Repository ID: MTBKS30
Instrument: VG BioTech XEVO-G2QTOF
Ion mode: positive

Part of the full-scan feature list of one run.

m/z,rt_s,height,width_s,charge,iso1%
97.969,21,5.3e1,3,-,-
122.924,49,1.5e3,2,-,-
206.886,50,1.2e3,2,-,-
130.049,53,4.7e2,3,-,-
382.077,57,1.6e2,3,-,-
381.079,58,1.6e3,4,-,-
76.021,61,7.6e1,3,-,-
162.020,63,9.7e1,4,-,-
84.044,65,4.9e1,2,-,-
179.048,68,1.2e2,4,-,-
130.122,74,5.8e1,3,-,-
84.045,82,1.1e2,4,-,-
179.052,82,3.1e2,5,-,-
144.010,82,1.4e2,5,-,-
291.059,82,3.6e1,3,-,-
309.091,83,1.1e2,3,-,-
130.054,83,9.0e1,4,-,-
308.091,83,5.3e2,6,-,-
76.022,83,1.6e2,2,-,-
179.048,84,5.6e2,4,-,-
233.061,84,2.5e2,4,-,-
162.021,84,3.8e2,5,-,-
142.031,84,1.3e2,3,-,-
308.087,85,5.4e2,3,-,-
164.016,85,4.6e1,7,-,-
116.016,85,1.3e2,4,-,-
68.997,92,6.0e1,5,-,-
84.043,98,6.5e1,2,-,-
132.101,110,1.4e2,5,-,-
86.096,111,5.1e2,4,-,-
72.081,132,1.7e2,4,-,-
89.039,132,1.3e2,4,-,-
163.038,133,1.2e3,4,-,-
234.110,133,2.8e2,2,-,-
89.107,133,2.4e2,4,-,-
135.044,133,2.2e2,4,-,-
251.139,134,1.3e3,4,1,20
145.028,134,2.8e2,4,-,-
117.035,134,1.2e2,5,-,-
89.110,134,1.1e2,4,-,-
164.043,134,7.5e1,4,-,-
120.080,136,1.9e3,3,1,6
131.049,136,6.7e1,2,-,-
166.086,137,3.0e2,3,-,-
121.089,138,4.5e1,2,-,-
164.036,145,1.2e2,2,-,-
117.032,145,5.2e2,2,-,-
135.044,145,5.1e2,2,-,-
89.107,145,4.4e2,3,-,-
72.080,145,2.3e2,2,-,-
163.038,145,3.0e3,3,1,9
251.138,145,2.6e3,3,1,16
234.112,145,7.3e2,2,1,13
89.040,145,1.8e2,3,-,-
107.048,145,9.9e1,2,-,-
115.086,145,7.5e1,2,-,-
146.031,145,3.6e1,3,-,-
234.109,146,7.4e2,2,-,-
89.036,146,2.6e2,1,-,-
145.027,146,6.2e2,3,-,-
89.110,148,1.7e2,1,-,-
234.125,148,4.0e1,1,-,-
72.083,148,6.3e1,1,-,-
147.046,151,1.1e2,1,-,-
163.038,160,7.6e2,2,-,-
145.031,162,1.9e2,2,-,-
117.035,162,1.2e2,2,-,-
89.036,163,3.8e1,2,-,-
188.069,167,6.9e2,4,-,-
146.059,167,6.6e2,3,-,-
118.064,167,3.4e2,3,-,-
144.082,167,1.7e2,1,-,-
143.068,167,6.2e1,4,-,-
691.195,171,9.2e1,2,-,-
447.112,171,2.7e2,2,-,-
709.194,171,2.1e2,1,-,-
265.153,173,4.9e2,3,-,-
145.029,173,1.7e2,3,-,-
177.054,173,5.2e2,3,-,-
117.033,173,1.5e2,3,-,-
89.106,173,4.1e1,2,-,-
145.026,174,2.5e2,2,-,-
178.057,174,9.2e1,2,-,-
304.057,178,8.8e1,1,-,-
627.159,178,1.1e2,2,-,-
164.040,184,6.6e2,4,-,-
163.039,184,5.7e3,5,1,13
145.028,184,2.5e3,5,1,7
117.033,184,1.6e3,5,-,-
107.048,184,2.5e2,4,-,-
146.026,184,1.4e2,4,-,-
79.055,184,1.1e2,5,-,-
135.044,185,1.9e3,5,1,11
89.038,185,1.0e3,5,1,8
135.046,189,2.7e2,2,-,-
119.047,190,5.2e1,3,-,-
145.032,190,2.3e2,2,-,-
118.034,201,6.1e1,4,-,-
135.043,203,6.3e2,4,-,-
163.038,204,2.0e3,3,1,7
117.033,204,4.4e2,3,-,-
89.039,204,2.9e2,4,1,7
89.037,204,1.8e2,4,1,12
79.053,205,3.6e1,2,-,-
235.180,212,1.4e3,4,-,-
86.096,212,1.0e3,3,1,8
236.181,214,2.3e2,1,-,-
804.223,218,1.1e2,2,-,-
700.169,218,5.2e1,3,-,-
936.232,218,4.1e1,3,-,-
759.253,218,4.0e1,2,-,-
179.049,218,1.2e2,2,-,-
804.179,218,7.6e1,1,-,-
607.152,218,3.0e1,1,-,-
933.247,219,1.2e3,4,-,-
805.207,219,5.3e1,3,-,-
639.139,219,4.8e1,3,-,-
803.219,219,2.8e2,1,-,-
509.170,219,5.9e1,3,-,-
803.192,219,3.7e2,3,-,-
932.243,220,2.3e3,5,-,-
934.241,220,4.8e2,5,-,-
804.223,220,6.8e1,3,-,-
858.203,220,3.7e1,3,-,-
179.046,221,1.1e2,1,-,-
803.233,221,8.0e1,2,-,-
914.211,221,6.4e1,2,-,-
834.272,222,2.9e2,1,-,-
854.283,222,8.1e1,2,-,-
687.234,222,7.7e1,2,-,-
936.267,222,7.5e1,1,-,-
916.246,223,1.9e3,3,-,-
818.280,224,2.5e2,2,1,74
788.222,224,1.1e2,2,-,-
788.193,224,9.5e1,2,-,-
789.185,224,7.7e1,2,-,-
919.215,224,5.0e1,1,-,-
918.227,224,1.9e2,1,-,-
918.293,224,6.8e1,1,-,-
475.177,224,2.6e1,2,-,-
787.205,224,2.0e2,3,-,-
690.241,224,1.3e2,1,-,-
689.238,224,1.2e2,2,-,-
493.175,224,9.0e1,2,-,-
525.150,224,5.9e1,3,-,-
787.170,224,5.7e1,3,-,-
917.245,225,8.0e2,2,1,40
919.226,225,6.2e1,2,-,-
93.068,229,1.4e2,3,-,-
466.107,234,1.3e2,1,-,-
303.050,234,1.8e3,3,1,19
304.069,234,7.0e1,5,-,-
611.168,235,3.3e2,2,-,-
129.054,235,6.6e1,3,-,-
465.106,235,1.9e2,2,-,-
287.055,240,4.2e2,2,-,-
137.022,244,6.3e1,1,-,-
303.052,244,2.1e3,1,-,-
137.028,244,5.9e1,1,-,-
161.025,245,4.5e1,4,-,-
287.055,247,1.5e4,4,1,16
153.018,247,2.0e2,2,-,-
135.043,247,6.9e1,3,-,-
449.107,248,4.0e3,4,1,21
153.022,249,4.4e1,2,-,-
289.062,252,4.6e1,1,-,-
153.016,252,3.7e1,2,-,-
449.104,253,2.2e2,3,-,-
609.162,257,5.2e2,3,1,48
475.164,257,6.0e1,2,-,-
159.083,257,2.5e1,2,-,-
511.201,257,1.6e2,3,-,-
483.210,257,6.0e1,2,-,-
493.190,258,1.7e2,2,-,-
483.202,258,5.5e1,4,-,-
530.206,258,3.6e1,4,-,-
494.197,259,6.9e1,4,-,-
630.209,264,6.7e1,1,-,-
648.210,265,5.3e2,1,-,-
122.029,265,4.7e1,2,-,-
816.269,266,1.9e2,3,-,-
837.290,267,7.5e1,3,-,-
687.230,267,1.4e2,1,-,-
817.287,268,1.1e2,2,-,-
835.296,268,3.2e2,1,-,-
836.296,269,1.3e2,2,-,-
705.219,269,6.7e1,2,-,-
834.272,269,1.3e3,2,1,40
145.061,269,1.3e2,3,-,-
179.048,269,7.8e1,2,-,-
274.099,270,9.0e1,2,-,-
301.071,274,7.5e2,1,1,23
286.049,275,1.1e2,1,-,-
301.074,275,6.2e2,3,1,27
286.058,275,6.4e1,2,-,-
632.209,279,3.3e2,1,-,-
818.249,283,5.9e1,1,-,-
818.297,285,2.7e2,2,-,-
689.231,285,1.5e2,1,-,-
481.182,286,8.2e1,4,-,-
650.214,286,2.6e2,1,-,-
510.183,286,7.7e1,3,-,-
429.159,287,2.7e1,2,-,-
648.213,287,1.7e3,2,-,-
527.191,287,2.6e2,2,-,-
509.179,287,2.0e2,2,-,-
510.192,287,6.8e1,4,-,-
528.181,288,2.8e1,4,-,-
145.060,288,5.8e2,3,-,-
274.103,288,4.2e2,3,-,-
179.049,288,2.0e2,3,-,-
687.206,288,8.9e1,3,-,-
527.205,288,6.0e1,4,-,-
834.277,289,3.5e3,3,-,-
705.252,290,7.2e1,2,-,-
509.182,292,5.7e1,3,-,-
217.080,294,6.5e1,2,-,-
778.266,294,2.0e2,1,1,20
834.308,297,1.3e2,1,-,-
834.273,297,2.9e2,1,-,-
608.138,301,6.2e1,3,-,-
527.190,303,9.4e1,2,-,-
607.159,303,3.6e2,3,1,38
509.176,303,2.4e2,3,-,-
607.148,304,3.4e2,5,-,-
510.185,304,1.8e2,4,-,-
509.192,304,1.5e2,5,-,-
509.150,305,4.2e1,3,-,-
491.166,308,1.9e2,5,-,-
510.194,309,3.8e2,3,-,-
491.179,309,1.7e2,6,-,-
155.087,309,1.0e2,3,-,-
481.190,310,1.8e2,5,-,-
187.112,312,4.1e1,3,-,-
171.077,313,6.1e1,4,-,-
509.182,314,1.8e3,8,1,34
147.081,314,8.2e1,3,-,-
481.180,315,5.1e1,4,-,-
185.099,316,8.4e1,4,-,-
493.179,317,5.1e2,5,-,-
591.156,317,5.6e2,4,1,37
494.193,317,1.7e2,2,-,-
465.199,317,1.2e2,3,-,-
475.172,318,2.2e2,4,-,-
159.077,318,9.6e1,4,-,-
465.185,319,1.2e2,4,1,39
233.137,324,5.3e1,2,-,-
251.140,325,1.0e2,1,-,-
567.202,325,1.3e2,1,-,-
503.195,325,7.8e1,1,-,-
125.054,325,5.3e1,2,-,-
567.218,326,1.2e2,2,-,-
510.175,328,1.7e2,7,-,-
527.189,329,1.9e3,6,1,34
509.180,329,3.8e2,7,-,-
467.175,329,4.6e1,6,-,-
481.171,331,1.1e2,6,-,-
485.177,332,8.2e1,7,-,-
482.195,333,4.5e1,9,-,-
509.172,341,3.2e2,2,-,-
463.179,341,9.2e1,1,-,-
509.195,342,1.5e2,3,-,-
511.179,343,1.1e2,3,-,-
511.194,344,3.4e2,2,-,-
484.218,349,2.0e2,3,-,-
591.159,349,5.4e1,2,-,-
465.187,351,1.9e2,4,-,-
591.149,351,1.1e2,5,-,-
465.207,351,8.6e1,6,-,-
483.204,351,1.6e3,7,1,30
493.180,351,1.4e2,6,-,-
609.170,352,7.0e2,5,-,-
466.198,352,1.3e2,3,-,-
511.196,353,2.5e2,6,-,-
465.179,353,1.2e2,4,-,-
611.168,353,5.2e1,5,-,-
610.148,356,1.0e2,3,-,-
609.190,357,4.1e1,2,-,-
510.187,360,1.9e2,1,-,-
463.170,361,9.1e1,3,-,-
491.169,361,9.2e2,4,1,20
510.178,361,2.8e2,3,-,-
510.193,361,1.7e2,3,-,-
493.173,372,4.2e1,3,-,-
708.384,378,5.8e1,1,-,-
509.183,380,9.6e2,2,1,37
171.082,380,6.7e1,2,-,-
511.183,381,7.6e1,2,-,-
465.237,384,1.2e2,2,-,-
466.215,384,2.7e1,2,-,-
249.130,385,1.5e2,2,-,-
517.231,388,1.3e2,2,-,-
465.152,396,1.7e2,4,-,-
171.082,396,8.6e1,2,-,-
185.096,396,4.9e1,4,-,-
466.170,396,4.4e1,2,-,-
527.191,397,1.5e3,3,1,36
509.181,397,9.4e2,3,1,39
492.176,397,7.4e1,2,-,-
187.076,399,6.3e1,2,-,-
533.217,415,1.4e2,2,-,-
533.211,416,1.1e2,3,-,-
149.025,446,2.7e2,2,-,-
475.177,461,1.4e2,2,-,-
383.165,461,3.8e1,4,-,-
387.142,462,2.0e1,2,-,-
493.183,462,1.2e3,3,1,39
475.169,462,1.9e2,4,-,-
511.197,462,2.0e3,3,-,-
171.085,462,9.9e1,2,-,-
513.217,462,8.8e1,2,-,-
494.186,463,3.6e2,3,1,27
451.172,463,1.7e2,4,-,-
493.200,465,2.6e2,3,-,-
511.192,465,5.5e2,1,-,-
197.097,466,2.0e1,2,-,-
267.270,653,3.7e1,5,-,-
282.282,666,4.5e2,2,-,-
265.256,667,5.9e1,3,-,-
225.169,672,8.5e1,6,-,-
225.160,675,6.0e1,6,-,-
124.110,675,1.3e2,5,-,-
224.162,677,2.6e2,5,-,-
225.165,681,6.4e1,6,-,-
547.271,684,1.2e2,2,-,-
147.930,708,1.2e2,3,-,-
338.341,712,9.3e2,4,-,-
303.301,713,1.4e2,1,-,-
107.085,714,3.5e1,2,-,-
149.932,717,2.6e2,4,-,-
147.930,717,2.1e2,4,-,-
106.904,720,5.5e1,7,-,-
108.902,723,7.5e1,4,-,-
147.931,729,1.4e2,5,-,-
147.931,751,1.5e2,4,-,-
224.160,756,2.4e2,3,-,-
124.113,758,2.0e2,3,-,-
224.164,759,1.6e2,3,-,-
97.972,792,4.0e1,3,-,-
97.965,830,3.6e1,4,-,-
97.969,847,2.7e1,4,-,-
